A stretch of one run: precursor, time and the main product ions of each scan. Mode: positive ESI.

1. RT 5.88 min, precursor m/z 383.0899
BIG PEAKS [over 30%]: m/z 203.0080	216.0311	242.0440
MID-SIZE PEAKS [10 to 30%]: m/z 126.0641	259.9670	315.0110
SMALL PEAKS [up to 10%]: m/z 80.9420	234.1081	246.9650	327.0570

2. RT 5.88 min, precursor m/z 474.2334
BIG PEAKS [over 30%]: m/z 123.0810	216.1091	260.1680
MID-SIZE PEAKS [10 to 30%]: m/z 158.9861
SMALL PEAKS [up to 10%]: m/z 81.0490	84.0711	166.9051	286.2030	352.4090	396.0310

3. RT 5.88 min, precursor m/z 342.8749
BIG PEAKS [over 30%]: m/z 90.9250	123.1030	202.1040	202.9790	220.9950	226.0330
MID-SIZE PEAKS [10 to 30%]: m/z 80.8970	144.0900	219.9390	327.0930

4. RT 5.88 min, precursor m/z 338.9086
BIG PEAKS [over 30%]: m/z 90.9730	135.0401	172.9800	203.0020	220.9920	270.9530
MID-SIZE PEAKS [10 to 30%]: m/z 80.9571	105.0770	158.9640	243.0880

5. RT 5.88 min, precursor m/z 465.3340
BIG PEAKS [over 30%]: m/z 72.9780	91.0870	123.1260	246.1150	249.9570	360.9100	362.0770	362.8951	432.9130	433.2980

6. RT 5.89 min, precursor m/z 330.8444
BIG PEAKS [over 30%]: m/z 99.0320
MID-SIZE PEAKS [10 to 30%]: m/z 81.0710	90.9280	229.0510	270.9220
SMALL PEAKS [up to 10%]: m/z 107.9310	195.0340	202.9430	214.8371	303.0441

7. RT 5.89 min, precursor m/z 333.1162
BIG PEAKS [over 30%]: m/z 80.9720	98.9820	135.0180	143.0550	166.9520	189.0120	196.8970	202.0480	208.8870	216.0250

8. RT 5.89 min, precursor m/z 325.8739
BIG PEAKS [over 30%]: m/z 58.9690	141.9530	164.0001	165.1130	185.0410	209.8701	230.9580	257.7250	258.9480	276.0440

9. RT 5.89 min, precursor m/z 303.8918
BIG PEAKS [over 30%]: m/z 69.0420	81.0600	88.0701	90.9710	99.0871	111.1011	143.1000	182.0310	213.9330	215.1120

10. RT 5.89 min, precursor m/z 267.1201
BIG PEAKS [over 30%]: m/z 81.0400	84.9240	98.9770	226.0330	244.0510
MID-SIZE PEAKS [10 to 30%]: m/z 57.0500	83.0151	95.1300	198.9331	248.9221

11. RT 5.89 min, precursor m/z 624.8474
BIG PEAKS [over 30%]: m/z 148.9421	216.8951	221.0351	225.0440	226.0681	226.9290	239.0831	240.0830	294.9420	296.1551

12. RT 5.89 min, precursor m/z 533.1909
BIG PEAKS [over 30%]: m/z 148.9490	221.1550	222.0530	225.0210	239.1021	240.0770	300.0670
MID-SIZE PEAKS [10 to 30%]: m/z 72.9901	150.0690	167.0710

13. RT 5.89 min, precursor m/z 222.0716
BIG PEAKS [over 30%]: m/z 204.0181	222.0730
MID-SIZE PEAKS [10 to 30%]: m/z 73.0191	91.0980
SMALL PEAKS [up to 10%]: m/z 74.0560	92.0470	100.0380	166.0141	174.0450	201.9500

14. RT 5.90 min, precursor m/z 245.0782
BIG PEAKS [over 30%]: m/z 204.0450	222.0051
MID-SIZE PEAKS [10 to 30%]: m/z 84.0820	145.0190
SMALL PEAKS [up to 10%]: m/z 99.0740	102.1230	126.0530	162.9120	201.9820	227.1160

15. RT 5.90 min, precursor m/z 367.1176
BIG PEAKS [over 30%]: m/z 226.0580	244.0100
MID-SIZE PEAKS [10 to 30%]: m/z 84.8980
SMALL PEAKS [up to 10%]: m/z 58.9310	80.9850	90.9090	231.0290	261.9390	270.8370	299.1280

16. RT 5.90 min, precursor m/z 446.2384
BIG PEAKS [over 30%]: m/z 73.0390	99.0680	359.9550
MID-SIZE PEAKS [10 to 30%]: m/z 91.0591	123.0100	149.0390	167.0311	341.9840	358.8470	359.2290

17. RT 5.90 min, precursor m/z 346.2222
BIG PEAKS [over 30%]: m/z 102.1040	224.1080	247.0391
MID-SIZE PEAKS [10 to 30%]: m/z 81.0370	90.9570	103.0210	123.1191	124.0960	142.8690	246.1540

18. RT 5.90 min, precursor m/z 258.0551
BIG PEAKS [over 30%]: m/z 57.9380	123.1330	158.1130	230.0300
MID-SIZE PEAKS [10 to 30%]: m/z 101.0340	184.0410	202.1110	211.9170	213.9931
SMALL PEAKS [up to 10%]: m/z 85.9781

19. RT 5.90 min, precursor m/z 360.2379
BIG PEAKS [over 30%]: m/z 99.0360	102.0890	123.1281	158.9491	163.0310	216.1310
MID-SIZE PEAKS [10 to 30%]: m/z 80.9671	99.9750	101.0061	260.0870

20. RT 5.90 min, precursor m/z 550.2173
BIG PEAKS [over 30%]: m/z 221.0401	222.0610	225.1100	239.0880	240.0560	241.0470	299.0951	301.0341	371.0490	372.1671

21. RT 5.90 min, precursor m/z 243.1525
BIG PEAKS [over 30%]: m/z 102.0920	123.1520	202.1090
MID-SIZE PEAKS [10 to 30%]: m/z 57.0121	61.9501	81.0421	85.0410	143.1021	144.9850	193.0810

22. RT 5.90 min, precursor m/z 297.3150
BIG PEAKS [over 30%]: m/z 91.0450	225.0741	227.0421
MID-SIZE PEAKS [10 to 30%]: m/z 54.9281	56.9881	72.9360	81.1071	83.0551	226.1240	282.9670

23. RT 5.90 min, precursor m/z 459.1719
BIG PEAKS [over 30%]: m/z 216.1340	246.0840	360.0750
MID-SIZE PEAKS [10 to 30%]: m/z 102.0860	159.0780	166.9881	225.0820	225.9540	240.0190	300.0400

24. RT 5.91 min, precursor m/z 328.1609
BIG PEAKS [over 30%]: m/z 123.1180	143.0370	202.0811	221.1350	239.0780
MID-SIZE PEAKS [10 to 30%]: m/z 81.0940	98.9601	102.0920	216.0800	225.0891

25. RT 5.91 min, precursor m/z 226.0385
BIG PEAKS [over 30%]: m/z 54.9460	90.9510
MID-SIZE PEAKS [10 to 30%]: m/z 83.0721
SMALL PEAKS [up to 10%]: m/z 73.0060	84.9560

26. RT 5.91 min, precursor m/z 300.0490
BIG PEAKS [over 30%]: m/z 86.0270	102.0930	123.0721	143.0430	202.0710	216.0901
MID-SIZE PEAKS [10 to 30%]: m/z 56.9501	81.0740	158.9430	193.0760

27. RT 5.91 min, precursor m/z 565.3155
BIG PEAKS [over 30%]: m/z 485.2560
MID-SIZE PEAKS [10 to 30%]: m/z 184.1380	240.7771	485.6890
SMALL PEAKS [up to 10%]: m/z 132.8831	205.1870	309.0090	361.1530	384.9320	529.2581

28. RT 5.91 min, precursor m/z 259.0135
BIG PEAKS [over 30%]: m/z 112.9841	159.0440	159.9890	216.0710
MID-SIZE PEAKS [10 to 30%]: m/z 54.9881	98.9900	111.0420	157.8721	203.8850	241.7610

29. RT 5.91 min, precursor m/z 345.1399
BIG PEAKS [over 30%]: m/z 204.0220	222.0820
SMALL PEAKS [up to 10%]: m/z 102.0891	214.8871

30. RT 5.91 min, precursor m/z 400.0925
BIG PEAKS [over 30%]: m/z 214.9151	259.0201
MID-SIZE PEAKS [10 to 30%]: m/z 240.9920
SMALL PEAKS [up to 10%]: m/z 85.9720	102.0031	166.9030	202.0370	213.0101	221.1450	285.1400

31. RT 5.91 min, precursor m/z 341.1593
BIG PEAKS [over 30%]: m/z 72.9280	91.0051	99.0790
MID-SIZE PEAKS [10 to 30%]: m/z 272.9641	325.0421
SMALL PEAKS [up to 10%]: m/z 56.9740	81.0550	146.8980	204.9330	244.8460

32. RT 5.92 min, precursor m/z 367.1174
BIG PEAKS [over 30%]: m/z 101.1011	225.9750	227.0460	244.1841	245.1980
MID-SIZE PEAKS [10 to 30%]: m/z 58.9401	84.9910	90.9810	184.1810	243.8580

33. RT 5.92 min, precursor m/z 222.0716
BIG PEAKS [over 30%]: m/z 149.0470
MID-SIZE PEAKS [10 to 30%]: m/z 73.0010	91.0640	93.0870	205.0511	209.0690
SMALL PEAKS [up to 10%]: m/z 74.9430	92.1040	177.0271	178.8611

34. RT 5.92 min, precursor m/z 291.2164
BIG PEAKS [over 30%]: m/z 56.8960	80.9951	123.0730	214.9281
MID-SIZE PEAKS [10 to 30%]: m/z 90.9310	95.0881	104.9890	120.9521	213.0510	216.0860

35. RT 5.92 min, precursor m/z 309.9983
BIG PEAKS [over 30%]: m/z 58.9520	80.9720	101.0121	101.8910	164.0240	202.1470
MID-SIZE PEAKS [10 to 30%]: m/z 84.0660	104.9350	187.0920	292.0720

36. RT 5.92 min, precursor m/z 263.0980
BIG PEAKS [over 30%]: m/z 57.0501	80.9610	82.9710	86.0390	123.1650	135.1770	203.0100	204.0821	216.8620	245.0040

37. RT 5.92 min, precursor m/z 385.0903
BIG PEAKS [over 30%]: m/z 91.0790	143.0721	161.9500	223.1140	225.0450	226.9440	241.1410	245.8540	263.9270	301.0260

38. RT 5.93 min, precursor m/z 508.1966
BIG PEAKS [over 30%]: m/z 215.9580	226.0070	236.0460	243.9050	244.2791	303.9751	366.9300	450.3110
MID-SIZE PEAKS [10 to 30%]: m/z 208.7640	313.7701

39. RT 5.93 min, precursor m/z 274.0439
BIG PEAKS [over 30%]: m/z 90.9490	164.0180	202.0230	220.0910
MID-SIZE PEAKS [10 to 30%]: m/z 74.0741	98.9840	99.9601	174.0350	215.0651	230.2251

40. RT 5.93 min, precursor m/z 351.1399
BIG PEAKS [over 30%]: m/z 81.0740	101.0410	123.0471	184.2030	193.1340	202.1010	228.1200
MID-SIZE PEAKS [10 to 30%]: m/z 142.9901	302.2160	334.7770

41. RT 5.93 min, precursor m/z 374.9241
BIG PEAKS [over 30%]: m/z 91.0170	158.9200	170.9130
MID-SIZE PEAKS [10 to 30%]: m/z 80.9560	99.0760	143.0761	202.2330	238.8351	252.0060	357.0930

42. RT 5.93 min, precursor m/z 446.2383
BIG PEAKS [over 30%]: m/z 149.0511	360.9630
MID-SIZE PEAKS [10 to 30%]: m/z 56.9921	70.9430	72.9181	85.0590	91.0031	99.0470	166.9390	358.9840

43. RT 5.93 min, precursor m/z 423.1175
BIG PEAKS [over 30%]: m/z 300.0461
MID-SIZE PEAKS [10 to 30%]: m/z 158.9660	218.9690	281.9520
SMALL PEAKS [up to 10%]: m/z 82.8671	90.9710	184.2221	226.8360	286.8250	302.9760

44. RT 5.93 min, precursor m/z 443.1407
BIG PEAKS [over 30%]: m/z 99.0280	102.0900	123.1240	202.1110	216.0500	242.0020	254.9700	285.0520	301.1230	335.1601

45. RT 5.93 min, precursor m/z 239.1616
BIG PEAKS [over 30%]: m/z 73.0281	88.9480	91.0130	221.0461
MID-SIZE PEAKS [10 to 30%]: m/z 56.9730	104.9650	123.1110	211.0130
SMALL PEAKS [up to 10%]: m/z 94.9220	148.9280

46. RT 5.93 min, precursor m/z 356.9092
BIG PEAKS [over 30%]: m/z 91.0421	123.0771	143.1171	159.0190	202.0681	216.1400	220.9740	233.9760	250.0990
MID-SIZE PEAKS [10 to 30%]: m/z 286.9670

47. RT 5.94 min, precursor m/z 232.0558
BIG PEAKS [over 30%]: m/z 204.0300	206.0701
MID-SIZE PEAKS [10 to 30%]: m/z 54.9610	86.0121	91.0311	149.9860	173.9040	176.1151	193.9710	221.9960

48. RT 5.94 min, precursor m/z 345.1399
BIG PEAKS [over 30%]: m/z 102.1260	224.0840
MID-SIZE PEAKS [10 to 30%]: m/z 80.9140	90.9101	100.0880	123.0620	124.0330	142.9080	205.9291	247.1130

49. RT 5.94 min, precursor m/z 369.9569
BIG PEAKS [over 30%]: m/z 91.0360	149.0260	150.0451	167.0271	299.0550	300.0261
MID-SIZE PEAKS [10 to 30%]: m/z 167.9711	217.9010	324.9530	328.0460

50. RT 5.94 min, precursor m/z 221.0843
BIG PEAKS [over 30%]: m/z 149.0101
MID-SIZE PEAKS [10 to 30%]: m/z 72.9840	91.0151	205.0941
SMALL PEAKS [up to 10%]: m/z 56.9510	73.9770	74.9360	93.0691	177.0460	208.8441

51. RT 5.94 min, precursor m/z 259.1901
BIG PEAKS [over 30%]: m/z 158.9241	166.8871	213.0060	215.1080
MID-SIZE PEAKS [10 to 30%]: m/z 86.0530	129.0621	142.0430	156.9100	182.8761	185.0440

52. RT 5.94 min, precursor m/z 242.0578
BIG PEAKS [over 30%]: m/z 86.0760	126.1141	157.9951	159.9190	175.9890	215.9921
MID-SIZE PEAKS [10 to 30%]: m/z 113.9290	164.0630	214.0430
SMALL PEAKS [up to 10%]: m/z 233.8060

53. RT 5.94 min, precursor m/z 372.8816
BIG PEAKS [over 30%]: m/z 90.9850	102.0870	286.9310
MID-SIZE PEAKS [10 to 30%]: m/z 73.0010	123.1100	142.9571	158.8590	202.0491	216.1360	357.0150

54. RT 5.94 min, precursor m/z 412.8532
BIG PEAKS [over 30%]: m/z 80.8771	82.8850	90.9300	202.0890	208.8461	218.8470	298.7210	301.0861	312.7061	344.9901

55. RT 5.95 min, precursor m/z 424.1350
BIG PEAKS [over 30%]: m/z 99.0260
MID-SIZE PEAKS [10 to 30%]: m/z 102.0800	327.8961	351.9380
SMALL PEAKS [up to 10%]: m/z 90.8940	101.0090	282.9660	287.6980	324.3570	355.8820

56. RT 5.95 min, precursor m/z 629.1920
BIG PEAKS [over 30%]: m/z 102.0810	184.1821	246.1141	328.3290	385.2501	529.2161
MID-SIZE PEAKS [10 to 30%]: m/z 84.0420	202.0411	220.9361	285.1041

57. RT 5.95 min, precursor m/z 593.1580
BIG PEAKS [over 30%]: m/z 221.0811	354.9020
MID-SIZE PEAKS [10 to 30%]: m/z 72.9990	91.0960	216.0580	238.9581	284.7960	285.1440	299.0890	413.1780

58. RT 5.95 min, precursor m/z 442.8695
BIG PEAKS [over 30%]: m/z 91.0141	170.9330	221.0701	239.1111
MID-SIZE PEAKS [10 to 30%]: m/z 148.8921	158.9230	166.9061	299.1000	335.7200	355.1120

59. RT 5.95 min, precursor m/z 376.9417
BIG PEAKS [over 30%]: m/z 90.9351	105.0120	164.1330	193.1351	240.8470
MID-SIZE PEAKS [10 to 30%]: m/z 80.9980	143.0121	158.9391	172.9851	308.7840

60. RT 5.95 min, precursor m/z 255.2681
BIG PEAKS [over 30%]: m/z 57.0051	68.9781	83.0780	114.0340	142.1070	159.0510	211.0081	214.9880
MID-SIZE PEAKS [10 to 30%]: m/z 98.9780	109.0360

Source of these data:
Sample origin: Homo sapiens
Instrument: Orbitrap Eclipse
Method: MS/MS in quadrupole linear ion trap
Material: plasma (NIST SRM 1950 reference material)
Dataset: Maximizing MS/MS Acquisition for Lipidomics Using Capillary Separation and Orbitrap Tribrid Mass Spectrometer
